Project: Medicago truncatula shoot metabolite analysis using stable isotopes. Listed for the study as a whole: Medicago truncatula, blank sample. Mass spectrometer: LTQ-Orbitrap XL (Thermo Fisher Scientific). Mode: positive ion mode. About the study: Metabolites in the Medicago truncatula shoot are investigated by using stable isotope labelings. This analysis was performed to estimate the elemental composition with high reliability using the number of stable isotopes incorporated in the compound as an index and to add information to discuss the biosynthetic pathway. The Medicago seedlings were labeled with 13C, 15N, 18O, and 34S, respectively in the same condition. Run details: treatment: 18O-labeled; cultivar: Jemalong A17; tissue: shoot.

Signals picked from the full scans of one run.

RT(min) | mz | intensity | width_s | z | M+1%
21.78 | 389.142 | 2.0e5 | 10 | - | -
21.78 | 687.291 | 1.4e5 | 14 | 1 | 35
21.81 | 530.228 | 4.7e5 | 12 | 1 | 32
21.81 | 468.245 | 2.9e5 | 8 | 1 | 17
21.81 | 384.187 | 2.9e5 | 10 | 1 | 20
21.81 | 289.165 | 2.5e5 | 8 | 1 | 13
21.81 | 175.039 | 1.8e5 | 20 | - | -
21.81 | 432.187 | 1.6e5 | 8 | - | -
21.81 | 134.045 | 1.5e5 | 8 | - | -
21.81 | 473.200 | 1.4e5 | 8 | 1 | 22
21.81 | 166.034 | 1.4e5 | 18 | - | -
21.81 | 234.076 | 1.3e5 | 18 | - | -
21.81 | 528.224 | 1.3e5 | 12 | 1 | 28
21.81 | 452.191 | 1.1e5 | 8 | - | -
21.81 | 435.164 | 1.1e5 | 8 | - | -
21.81 | 385.257 | 1.0e5 | 14 | - | -
21.84 | 520.232 | 7.2e5 | 10 | 1 | 28
21.84 | 225.126 | 4.9e5 | 10 | 1 | 16
21.84 | 424.221 | 4.3e5 | 8 | 1 | 23
21.84 | 518.228 | 4.2e5 | 8 | 1 | 31
21.84 | 387.179 | 4.2e5 | 8 | 1 | 20
21.84 | 402.140 | 2.6e5 | 8 | - | -
21.84 | 227.130 | 2.4e5 | 8 | - | -
21.84 | 673.300 | 2.3e5 | 8 | 1 | 34
21.84 | 426.225 | 2.2e5 | 8 | 1 | 17
21.84 | 429.176 | 2.2e5 | 10 | - | -
21.84 | 389.183 | 1.9e5 | 10 | 1 | 22
21.84 | 422.216 | 1.9e5 | 8 | - | -
21.84 | 223.122 | 1.7e5 | 8 | - | -
21.84 | 445.141 | 1.4e5 | 10 | - | -
21.84 | 385.175 | 1.4e5 | 10 | - | -
21.87 | 342.213 | 5.3e5 | 10 | 1 | 16
21.87 | 163.133 | 3.5e5 | 12 | 1 | 5
21.91 | 187.122 | 2.8e5 | 10 | 1 | 11
21.91 | 167.107 | 2.7e5 | 18 | 1 | 10
21.91 | 364.197 | 2.5e5 | 10 | 1 | 17
21.91 | 121.101 | 1.9e5 | 10 | - | -
21.91 | 214.578 | 1.9e5 | 8 | 2 | 18
21.91 | 369.152 | 1.6e5 | 10 | 1 | 18
21.91 | 169.111 | 1.3e5 | 8 | - | -
21.91 | 123.117 | 1.1e5 | 10 | - | -
21.94 | 321.145 | 4.1e5 | 8 | 1 | 21
21.94 | 184.086 | 3.4e5 | 8 | - | -
21.94 | 333.167 | 3.1e5 | 10 | - | -
21.94 | 345.131 | 2.6e5 | 8 | 1 | 15
21.94 | 305.139 | 2.4e5 | 8 | 1 | 16
21.94 | 659.284 | 2.1e5 | 8 | 1 | 29
21.94 | 580.205 | 1.9e5 | 10 | - | -
21.94 | 657.280 | 1.1e5 | 8 | - | -
21.94 | 201.565 | 1.1e5 | 8 | - | -
21.97 | 297.097 | 5.0e5 | 12 | 1 | 14
21.97 | 518.216 | 2.0e5 | 10 | 1 | 27
21.97 | 230.091 | 1.6e5 | 12 | - | -
21.97 | 582.210 | 1.2e5 | 10 | - | -
21.97 | 578.201 | 1.2e5 | 10 | - | -
22.00 | 471.269 | 1.8e5 | 8 | - | -
22.00 | 186.101 | 1.1e5 | 10 | - | -
22.00 | 405.151 | 1.1e5 | 8 | - | -
22.03 | 555.137 | 4.7e5 | 8 | 1 | 24
22.03 | 431.098 | 3.9e5 | 8 | 1 | 23
22.03 | 553.133 | 2.2e5 | 8 | 1 | 38
22.03 | 693.315 | 2.1e5 | 10 | 1 | 27
22.03 | 710.258 | 1.5e5 | 8 | - | -
22.03 | 374.145 | 1.1e5 | 10 | - | -
22.07 | 331.164 | 6.0e5 | 8 | 1 | 17
22.07 | 349.175 | 1.8e5 | 16 | 1 | 16
22.07 | 329.160 | 1.4e5 | 8 | - | -
22.07 | 357.177 | 1.2e5 | 10 | - | -
22.10 | 355.139 | 2.6e5 | 11 | 1 | 18
22.10 | 410.191 | 2.6e5 | 9 | 1 | 18
22.10 | 418.171 | 2.3e5 | 9 | - | -
22.10 | 415.146 | 1.8e5 | 9 | - | -
22.10 | 423.127 | 1.2e5 | 11 | - | -
22.10 | 373.150 | 1.0e5 | 11 | - | -
22.14 | 552.222 | 2.7e5 | 9 | 1 | 25
22.14 | 550.217 | 1.7e5 | 9 | 1 | 34
22.14 | 471.135 | 1.3e5 | 7 | - | -
22.14 | 184.003 | 1.1e5 | 88 | - | -
22.18 | 618.286 | 6.2e5 | 9 | 1 | 25
22.18 | 498.257 | 3.3e5 | 11 | 1 | 26
22.18 | 496.253 | 2.5e5 | 9 | 1 | 28
22.18 | 616.282 | 1.8e5 | 9 | - | -
22.18 | 461.216 | 1.7e5 | 11 | 1 | 24
22.18 | 481.231 | 1.7e5 | 9 | 1 | 20
22.18 | 623.242 | 1.6e5 | 9 | - | -
22.18 | 479.226 | 1.5e5 | 11 | - | -
22.18 | 503.213 | 1.2e5 | 9 | - | -
22.22 | 494.238 | 1.2e5 | 11 | - | -
22.22 | 857.418 | 1.2e5 | 8 | - | -
22.22 | 479.215 | 1.2e5 | 29 | - | -
22.25 | 529.240 | 6.0e5 | 11 | 1 | 30
22.25 | 503.249 | 5.6e5 | 11 | 1 | 24
22.25 | 527.236 | 4.8e5 | 8 | 1 | 25
22.25 | 102.034 | 4.2e5 | 409 | - | -
22.25 | 471.187 | 3.6e5 | 8 | - | -
22.25 | 273.106 | 3.4e5 | 11 | 2 | 31
22.25 | 272.104 | 2.9e5 | 11 | - | -
22.25 | 488.213 | 2.0e5 | 8 | - | -
22.25 | 550.243 | 1.5e5 | 8 | - | -
22.25 | 469.182 | 1.3e5 | 8 | - | -
22.25 | 516.229 | 1.2e5 | 11 | - | -
22.25 | 493.169 | 1.1e5 | 8 | - | -
22.25 | 375.215 | 1.1e5 | 8 | - | -
22.29 | 480.201 | 3.8e5 | 10 | 1 | 23
22.29 | 244.118 | 2.1e5 | 8 | - | -
22.29 | 149.142 | 1.9e5 | 16 | - | -
22.29 | 316.143 | 1.2e5 | 10 | - | -
22.32 | 318.148 | 3.2e5 | 10 | - | -
22.32 | 431.098 | 2.5e5 | 8 | - | -
22.32 | 578.328 | 2.2e5 | 8 | - | -
22.32 | 502.183 | 1.5e5 | 10 | - | -
22.32 | 478.197 | 1.2e5 | 10 | - | -
22.32 | 583.283 | 1.0e5 | 8 | - | -
22.35 | 477.211 | 1.9e5 | 27 | 1 | 27
22.35 | 454.206 | 1.9e5 | 9 | - | -
22.35 | 373.150 | 1.3e5 | 12 | 1 | 18
22.38 | 218.075 | 6.9e5 | 11 | 2 | 18
22.38 | 377.181 | 6.1e5 | 11 | 1 | 20
22.38 | 636.312 | 4.1e5 | 10 | 1 | 29
22.38 | 417.174 | 3.5e5 | 11 | - | -
22.38 | 587.152 | 2.7e5 | 7 | 1 | 27
22.38 | 585.148 | 2.2e5 | 7 | 1 | 29
22.38 | 619.286 | 2.2e5 | 10 | 1 | 35
22.38 | 435.143 | 2.1e5 | 11 | 1 | 16
22.38 | 810.412 | 2.0e5 | 7 | 1 | 36
22.38 | 442.254 | 1.9e5 | 10 | - | -
22.38 | 793.385 | 1.9e5 | 7 | 1 | 45
22.38 | 217.073 | 1.5e5 | 11 | - | -
22.38 | 129.128 | 1.4e5 | 18 | - | -
22.38 | 329.120 | 1.2e5 | 10 | - | -
22.38 | 641.268 | 1.2e5 | 10 | - | -
22.38 | 416.169 | 1.1e5 | 9 | - | -
22.38 | 634.308 | 1.0e5 | 7 | - | -
22.41 | 412.218 | 5.4e5 | 12 | 1 | 24
22.41 | 231.050 | 4.2e5 | 12 | 1 | 10
22.41 | 714.334 | 3.4e5 | 8 | 1 | 30
22.41 | 697.308 | 3.0e5 | 8 | 1 | 31
22.41 | 780.376 | 1.6e5 | 8 | 1 | 48
22.41 | 607.238 | 1.4e5 | 10 | - | -
22.41 | 368.131 | 1.3e5 | 8 | - | -
22.41 | 457.232 | 1.2e5 | 10 | - | -
22.41 | 763.349 | 1.2e5 | 8 | - | -
22.45 | 379.100 | 4.0e5 | 8 | 1 | 16
22.45 | 223.571 | 3.4e5 | 8 | 2 | 15
22.45 | 119.107 | 3.2e5 | 12 | - | -
22.45 | 321.145 | 2.8e5 | 10 | - | -
22.45 | 345.131 | 1.3e5 | 10 | - | -
22.45 | 145.050 | 1.1e5 | 10 | - | -
22.45 | 218.550 | 1.1e5 | 8 | - | -
22.45 | 198.036 | 1.1e5 | 8 | - | -
22.48 | 629.138 | 1.8e5 | 10 | - | -
22.48 | 535.200 | 1.2e5 | 9 | - | -
22.48 | 409.138 | 1.1e5 | 10 | - | -
22.52 | 530.245 | 4.5e5 | 10 | - | -
22.52 | 525.188 | 1.5e5 | 9 | - | -
22.52 | 309.158 | 1.5e5 | 9 | - | -
22.52 | 349.150 | 1.1e5 | 12 | - | -
22.55 | 611.150 | 1.3e5 | 9 | 1 | 21
22.55 | 383.182 | 1.2e5 | 11 | - | -
22.55 | 454.217 | 1.1e5 | 11 | - | -
22.59 | 707.294 | 4.5e5 | 9 | 1 | 35
22.59 | 705.290 | 3.9e5 | 9 | 1 | 37
22.59 | 703.285 | 1.6e5 | 9 | 1 | 39
22.59 | 412.120 | 1.5e5 | 9 | - | -
22.59 | 498.257 | 1.4e5 | 9 | - | -
22.59 | 213.162 | 1.2e5 | 9 | - | -
22.59 | 496.253 | 1.0e5 | 9 | - | -
22.63 | 715.211 | 2.5e5 | 9 | 1 | 34
22.63 | 550.242 | 1.8e5 | 9 | 1 | 27
22.63 | 713.207 | 1.4e5 | 9 | - | -
22.63 | 554.237 | 1.0e5 | 9 | - | -
22.66 | 366.176 | 6.5e5 | 9 | 1 | 17
22.66 | 505.265 | 5.9e5 | 9 | 1 | 22
22.66 | 354.176 | 5.2e5 | 11 | 1 | 14
22.66 | 531.256 | 5.2e5 | 9 | 1 | 24
22.66 | 529.251 | 4.0e5 | 9 | - | -
22.66 | 371.132 | 3.3e5 | 9 | 1 | 15
22.66 | 274.114 | 3.0e5 | 9 | 2 | 19
22.66 | 359.132 | 2.6e5 | 11 | 1 | 16
22.66 | 273.112 | 2.1e5 | 9 | 2 | 32
22.66 | 214.565 | 2.0e5 | 11 | 2 | 17
22.66 | 208.565 | 1.7e5 | 9 | 2 | 16
22.70 | 438.234 | 1.7e5 | 11 | - | -
22.73 | 415.158 | 6.9e5 | 11 | 1 | 20
22.73 | 236.578 | 3.5e5 | 9 | - | -
22.73 | 109.101 | 1.2e5 | 13 | - | -
22.73 | 537.241 | 1.1e5 | 15 | 1 | 25
22.77 | 306.191 | 1.4e5 | 16 | - | -
22.77 | 349.132 | 1.1e5 | 9 | - | -
22.84 | 301.165 | 1.9e5 | 9 | - | -
22.84 | 430.171 | 1.3e5 | 7 | - | -
22.87 | 477.211 | 1.8e5 | 11 | 1 | 27
22.87 | 449.180 | 1.3e5 | 9 | - | -
22.87 | 384.174 | 1.2e5 | 12 | - | -
22.87 | 328.597 | 1.0e5 | 7 | - | -
22.90 | 127.039 | 6.7e5 | 7 | 1 | 8
22.90 | 405.108 | 4.1e5 | 12 | 1 | 22
22.90 | 771.261 | 4.0e5 | 8 | 1 | 31
22.90 | 223.571 | 2.7e5 | 10 | 2 | 21
22.90 | 414.270 | 2.4e5 | 10 | 1 | 23
